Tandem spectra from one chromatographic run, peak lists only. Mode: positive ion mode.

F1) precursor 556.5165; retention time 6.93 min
Mass | Int. %
--- | ---
496.2340 | 100
478.2653 | 96
538.2816 | 69
414.1695 | 50
460.2544 | 40
396.1725 | 37
442.2647 | 29
242.0716 | 25
452.2610 | 25
434.3362 | 23
479.2522 | 22
539.3023 | 17
300.1429 | 17
340.1541 | 17
360.1648 | 16
461.2351 | 15
443.2788 | 15
512.2231 | 14

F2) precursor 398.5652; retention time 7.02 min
Mass | Int. %
--- | ---
157.0506 | 100
327.2394 | 55
380.9810 | 45
253.1748 | 43
383.2167 | 33
165.0219 | 31
362.9641 | 29
184.0846 | 28
185.1270 | 26
126.0603 | 26
360.9356 | 24
380.2562 | 23
159.1023 | 22
150.1366 | 21
197.1576 | 21
378.9930 | 20
147.0870 | 20
119.0488 | 19

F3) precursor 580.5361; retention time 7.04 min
Mass | Int. %
--- | ---
562.2379 | 100
544.2517 | 93
526.2704 | 49
545.2616 | 47
415.1980 | 45
444.1909 | 39
290.0466 | 34
563.2422 | 32
426.2054 | 21
379.2151 | 18
490.1490 | 17
500.2733 | 17
279.0823 | 16
527.1339 | 14
408.2877 | 12
291.0208 | 12
508.2159 | 11
380.2323 | 11

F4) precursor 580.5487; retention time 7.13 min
Mass | Int. %
--- | ---
562.2616 | 100
544.2516 | 92
415.2321 | 69
526.2433 | 39
444.1833 | 30
290.1233 | 25
563.2393 | 24
545.3156 | 24
508.2286 | 23
426.2375 | 20
397.2391 | 18
542.2224 | 16
560.2136 | 16
462.2117 | 15
479.2427 | 15
561.2224 | 15
416.2068 | 15
527.2786 | 13

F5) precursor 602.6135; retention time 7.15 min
Mass | Int. %
--- | ---
437.2318 | 100
436.2382 | 73
435.2518 | 60
351.2179 | 25
438.2296 | 25
352.2097 | 23
584.1812 | 14
455.2008 | 9
585.1329 | 8
566.2302 | 6
583.2261 | 6
377.2563 | 5
395.1979 | 5
349.2563 | 5
522.2465 | 5
573.1782 | 4
375.2320 | 4
419.2189 | 4

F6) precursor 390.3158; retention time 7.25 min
Mass | Int. %
--- | ---
187.9969 | 100
354.1389 | 87
372.1793 | 81
304.1329 | 68
144.0466 | 57
140.0232 | 42
203.1383 | 40
328.1328 | 37
344.1585 | 36
161.1456 | 30
360.0926 | 28
187.1095 | 26
332.1370 | 25
196.0796 | 24
184.0579 | 23
355.2251 | 21
201.1422 | 21
305.1716 | 19

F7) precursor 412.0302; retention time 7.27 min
Mass | Int. %
--- | ---
382.1562 | 100
383.1352 | 24
150.1501 | 12
394.2607 | 10
204.1427 | 9
395.2338 | 7
380.2550 | 7
392.2559 | 3
396.3623 | 2
191.1367 | 2

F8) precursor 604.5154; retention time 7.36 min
Mass | Int. %
--- | ---
526.2377 | 100
544.2345 | 97
586.1709 | 69
508.2470 | 51
462.1840 | 51
290.0887 | 45
444.1785 | 39
490.2380 | 36
545.2067 | 33
587.2054 | 26
500.2301 | 25
509.2373 | 20
527.2238 | 18
446.1408 | 18
568.2568 | 17
343.2451 | 16
379.2010 | 16
426.1207 | 16

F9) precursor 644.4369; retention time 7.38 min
Mass | Int. %
--- | ---
419.2273 | 100
584.2280 | 89
479.2552 | 45
420.2357 | 42
585.2527 | 31
496.2350 | 17
437.2681 | 16
566.1757 | 12
522.3778 | 9
504.2981 | 9
626.2150 | 9
627.2135 | 9
548.2101 | 8
480.1374 | 8
564.2816 | 8
586.3149 | 7
505.2638 | 7
625.2380 | 6

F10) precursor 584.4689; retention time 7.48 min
Mass | Int. %
--- | ---
478.2977 | 100
496.2567 | 79
460.2628 | 65
414.2227 | 46
442.2435 | 34
242.1281 | 34
396.2013 | 32
566.2960 | 30
452.2441 | 26
434.2122 | 23
540.2058 | 22
398.2479 | 22
432.3236 | 20
379.1944 | 20
378.2282 | 18
296.1605 | 18
340.2130 | 18
461.2932 | 17

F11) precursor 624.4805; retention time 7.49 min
Mass | Int. %
--- | ---
536.2700 | 100
419.2291 | 83
507.2370 | 53
448.2336 | 26
537.2620 | 26
420.2560 | 25
500.2938 | 13
437.2231 | 13
518.1749 | 11
508.2684 | 8
525.2326 | 8
538.2606 | 7
449.2942 | 7
331.1886 | 6
474.3051 | 5
606.1976 | 5
588.2297 | 5
377.2622 | 4

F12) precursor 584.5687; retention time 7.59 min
Mass | Int. %
--- | ---
478.3001 | 100
496.2328 | 91
414.2088 | 58
242.1104 | 55
566.2758 | 50
460.2638 | 47
396.2093 | 40
442.2137 | 21
479.2818 | 20
548.3124 | 20
340.2159 | 19
416.1804 | 18
283.2050 | 18
452.2549 | 18
398.2085 | 17
325.1427 | 17
360.2624 | 16
415.1772 | 16

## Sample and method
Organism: Fungi
Mass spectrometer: amaZon X
Preparation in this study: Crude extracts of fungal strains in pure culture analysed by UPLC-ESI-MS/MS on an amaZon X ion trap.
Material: crude extract of pure fungal culture
Setting: root endosphere isolate
Method: UPLC-ESI-MS/MS, amaZon X
Data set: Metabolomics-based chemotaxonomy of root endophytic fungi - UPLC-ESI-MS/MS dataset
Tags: Endophytes, Fungi
